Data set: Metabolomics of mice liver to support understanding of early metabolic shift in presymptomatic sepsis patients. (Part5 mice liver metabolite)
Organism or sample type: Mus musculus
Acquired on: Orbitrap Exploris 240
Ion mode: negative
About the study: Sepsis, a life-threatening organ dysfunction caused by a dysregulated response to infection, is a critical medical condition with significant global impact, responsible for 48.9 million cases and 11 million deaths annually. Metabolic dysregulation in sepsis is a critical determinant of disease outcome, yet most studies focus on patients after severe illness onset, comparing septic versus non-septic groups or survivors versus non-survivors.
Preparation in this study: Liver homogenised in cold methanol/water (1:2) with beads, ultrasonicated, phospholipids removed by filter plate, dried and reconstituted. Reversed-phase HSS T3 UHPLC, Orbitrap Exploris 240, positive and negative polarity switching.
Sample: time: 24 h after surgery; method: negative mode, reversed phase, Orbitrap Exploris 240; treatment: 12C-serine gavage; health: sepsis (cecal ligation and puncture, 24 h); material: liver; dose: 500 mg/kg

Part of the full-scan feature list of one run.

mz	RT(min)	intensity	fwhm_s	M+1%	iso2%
355.849	13.53	3.5e4	8	-	-
203.074	13.53	3.3e4	5	-	-
498.851	13.53	3.2e4	11	-	-
494.816	13.53	3.0e4	5	-	-
214.926	13.53	2.8e4	4	-	-
597.790	13.54	4.4e4	12	-	-
526.774	13.54	2.9e4	8	-	-
437.814	13.56	3.4e4	20	-	-
452.923	13.57	4.2e4	60	-	-
191.946	13.57	3.2e4	20	-	-
162.934	13.58	4.5e4	15	-	-
657.717	13.58	4.4e4	3	-	-
418.846	13.58	3.4e4	6	-	-
262.858	13.58	3.4e4	7	-	-
679.705	13.58	3.3e4	30	-	-
432.182	13.58	2.9e4	5	-	-
102.934	13.59	7.3e4	9	-	-
518.832	13.59	4.8e4	7	-	-
276.896	13.59	3.4e4	31	-	-
320.834	13.59	3.3e4	12	-	-
324.908	13.59	3.3e4	9	-	-
219.951	13.60	1.4e5	67	-	-
223.901	13.60	1.2e5	11	-	-
174.926	13.60	4.0e4	9	-	-
346.864	13.60	3.9e4	15	-	-
594.838	13.60	3.8e4	4	-	-
142.929	13.60	3.3e4	9	-	-
339.807	13.61	5.2e4	127	-	-
289.895	13.61	4.3e4	136	-	-
155.897	13.61	4.2e4	28	-	-
168.836	13.61	4.0e4	20	-	-
468.817	13.61	3.9e4	21	-	-
744.784	13.61	3.5e4	9	-	-
256.867	13.61	3.4e4	8	-	-
264.889	13.61	3.3e4	9	-	-
250.884	13.62	4.4e4	60	-	-
288.936	13.63	4.2e4	25	-	-
199.887	13.63	3.9e4	29	-	-
464.803	13.63	3.5e4	42	-	-
541.824	13.63	3.4e4	14	-	-
454.135	13.63	3.2e4	20	-	-
582.881	13.64	3.5e4	12	-	-
327.831	13.65	4.5e4	76	-	-
173.876	13.65	3.6e4	15	-	-
544.819	13.65	3.6e4	7	-	-
330.899	13.65	3.1e4	15	-	-
248.922	13.67	4.3e4	10	-	-
147.935	13.67	3.8e4	36	-	-
100.953	13.67	3.7e4	14	-	-
262.858	13.67	3.4e4	3	-	-
236.920	13.67	3.2e4	17	-	-
669.750	13.67	3.1e4	3	-	-
180.919	13.68	3.0e4	5	-	-
136.872	13.69	4.0e4	20	-	-
526.810	13.69	3.7e4	9	-	-
616.767	13.70	3.5e4	7	-	-
127.942	13.70	3.3e4	4	-	-
191.843	13.70	2.9e4	8	-	-
793.691	13.71	4.4e4	82	-	-
214.880	13.71	4.0e4	6	-	-
327.906	13.71	3.7e4	19	-	-
319.890	13.71	3.7e4	5	-	-
522.776	13.71	3.2e4	9	-	-
644.851	13.71	2.9e4	7	-	-
309.857	13.72	4.3e4	78	-	-
101.981	13.72	3.4e4	10	-	-
186.934	13.72	3.3e4	29	-	-
186.113	13.72	3.0e4	7	-	-
203.074	13.72	3.0e4	6	-	-
178.904	13.72	3.0e4	5	-	-
102.933	13.73	6.6e4	5	-	-
462.878	13.73	6.1e4	4	-	-
524.776	13.74	5.2e4	76	-	-
266.896	13.74	4.3e4	52	-	-
550.799	13.74	3.9e4	11	-	-
417.848	13.74	3.5e4	13	-	-
594.838	13.74	3.2e4	10	-	-
244.884	13.75	3.3e4	20	-	-
398.887	13.75	3.2e4	26	-	-
463.890	13.76	4.8e4	72	-	-
284.878	13.76	4.4e4	4	-	-
271.874	13.76	4.1e4	14	-	-
201.866	13.76	3.8e4	7	-	-
285.853	13.76	3.3e4	10	-	-
174.926	13.76	3.2e4	5	-	-
189.889	13.76	3.0e4	6	-	-
418.846	13.76	2.9e4	13	-	-
83.931	13.78	4.4e4	27	-	-
305.870	13.78	3.8e4	79	-	-
464.164	13.78	3.5e4	26	-	-
538.802	13.78	3.1e4	5	-	-
672.780	13.79	4.8e4	86	-	-
372.901	13.79	4.5e4	20	-	-
340.203	13.79	3.5e4	25	-	-
367.877	13.79	3.4e4	22	-	-
756.740	13.79	3.3e4	6	-	-
539.826	13.79	2.9e4	5	-	-
466.795	13.79	2.9e4	7	-	-
527.808	13.80	3.7e4	9	-	-
455.787	13.81	3.7e4	28	-	-
